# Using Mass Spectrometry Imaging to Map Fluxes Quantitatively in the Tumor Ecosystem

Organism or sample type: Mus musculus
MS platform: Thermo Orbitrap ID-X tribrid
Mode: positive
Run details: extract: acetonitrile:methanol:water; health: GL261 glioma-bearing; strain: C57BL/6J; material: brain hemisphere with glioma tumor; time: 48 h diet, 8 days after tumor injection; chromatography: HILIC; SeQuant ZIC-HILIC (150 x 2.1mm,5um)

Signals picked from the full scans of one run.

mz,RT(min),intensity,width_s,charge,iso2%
236.934,10.27,5.3e3,12,-,-
498.822,10.27,3.0e3,52,-,-
212.092,10.30,3.1e4,10,-,-
178.975,10.30,1.2e4,21,-,-
104.037,10.30,1.2e4,19,-,-
115.087,10.30,1.0e4,37,-,-
87.044,10.30,8.0e3,8,-,-
103.956,10.30,7.8e3,21,-,-
100.076,10.30,7.7e3,25,-,-
116.071,10.30,6.9e3,21,-,-
131.118,10.30,6.2e3,12,-,-
113.107,10.30,5.4e3,31,-,-
78.009,10.30,2.9e3,29,-,-
166.086,10.33,1.4e4,8,-,-
105.045,10.33,1.2e4,27,-,-
139.018,10.33,4.9e3,51,-,-
80.024,10.33,2.8e3,21,-,-
100.112,10.37,8.7e3,16,-,-
81.045,10.40,5.6e4,43,-,-
111.055,10.40,4.6e3,43,-,-
99.055,10.40,4.2e3,16,-,-
133.097,10.40,2.9e3,14,-,-
124.076,10.40,2.9e3,43,-,-
246.181,10.43,5.9e4,14,1,5
74.096,10.43,5.8e4,43,-,-
79.042,10.43,5.6e4,31,-,-
145.134,10.43,1.1e4,16,-,-
190.107,10.43,9.5e3,43,-,-
112.051,10.43,9.1e3,19,-,-
116.071,10.43,7.1e3,14,-,-
214.927,10.43,6.1e3,215,-,-
188.070,10.43,5.8e3,18,-,-
88.076,10.43,5.7e3,49,-,-
123.080,10.43,5.4e3,21,-,-
132.102,10.43,5.0e3,10,-,-
93.045,10.43,4.3e3,12,-,-
125.071,10.43,3.7e3,23,-,-
200.957,10.43,2.8e3,56,-,-
146.980,10.46,8.2e4,23,-,-
121.966,10.46,4.1e4,87,-,-
161.128,10.46,1.5e4,8,-,-
145.985,10.46,7.3e3,16,-,-
144.102,10.46,5.7e3,10,-,-
118.065,10.46,3.8e3,25,-,-
123.055,10.49,6.7e4,123,-,-
137.070,10.49,1.4e4,18,-,-
87.044,10.49,1.0e4,14,-,-
83.060,10.49,7.8e3,16,-,-
89.060,10.49,5.9e3,16,-,-
113.107,10.49,5.6e3,8,-,-
260.114,10.49,3.9e3,19,-,-
110.060,10.49,3.4e3,142,-,-
551.885,10.49,2.7e3,27,-,-
100.112,10.53,1.4e4,27,-,-
121.086,10.53,1.0e4,16,-,-
93.040,10.53,7.9e3,18,-,-
144.066,10.53,3.1e3,89,-,-
190.067,10.53,3.0e3,60,-,-
90.021,10.53,2.9e3,107,-,-
144.102,10.56,1.2e4,12,-,-
131.118,10.56,8.7e3,39,-,-
236.934,10.56,7.8e3,18,-,-
72.081,10.56,5.4e3,21,-,-
116.002,10.56,4.5e3,60,-,-
255.097,10.56,3.3e3,20,-,-
106.086,10.56,2.9e3,14,-,-
352.929,10.59,4.6e4,99,-,-
212.092,10.59,4.2e4,23,-,-
161.128,10.59,2.7e4,12,-,-
122.095,10.59,2.1e4,37,-,-
74.096,10.59,1.8e4,12,-,-
104.107,10.59,8.7e3,21,-,-
132.102,10.59,6.6e3,53,-,-
199.180,10.59,4.8e3,35,-,-
137.060,10.59,4.8e3,18,-,-
148.060,10.59,3.8e3,31,-,-
528.886,10.59,3.6e3,16,-,-
394.883,10.59,3.5e3,185,-,-
552.831,10.59,3.2e3,23,-,-
87.044,10.62,8.3e3,10,-,-
142.086,10.62,3.0e3,37,-,-
432.847,10.62,2.6e3,27,-,-
137.071,10.66,5.4e4,16,1,-
130.159,10.66,1.3e4,31,-,-
177.975,10.66,1.3e4,12,-,-
103.956,10.66,8.9e3,18,-,-
132.077,10.66,6.8e3,23,-,-
154.086,10.66,4.8e3,8,-,-
163.133,10.66,4.1e3,21,-,-
124.059,10.66,3.7e3,68,-,-
86.060,10.66,3.5e3,8,-,-
253.965,10.69,1.3e4,226,-,-
104.037,10.69,1.3e4,31,-,-
173.478,10.69,1.3e4,21,-,-
152.071,10.69,1.1e4,12,-,-
100.076,10.69,7.4e3,16,-,-
116.143,10.69,7.1e3,33,-,-
123.100,10.69,6.8e3,17,-,-
110.071,10.69,6.3e3,16,-,-
116.071,10.69,6.2e3,19,-,-
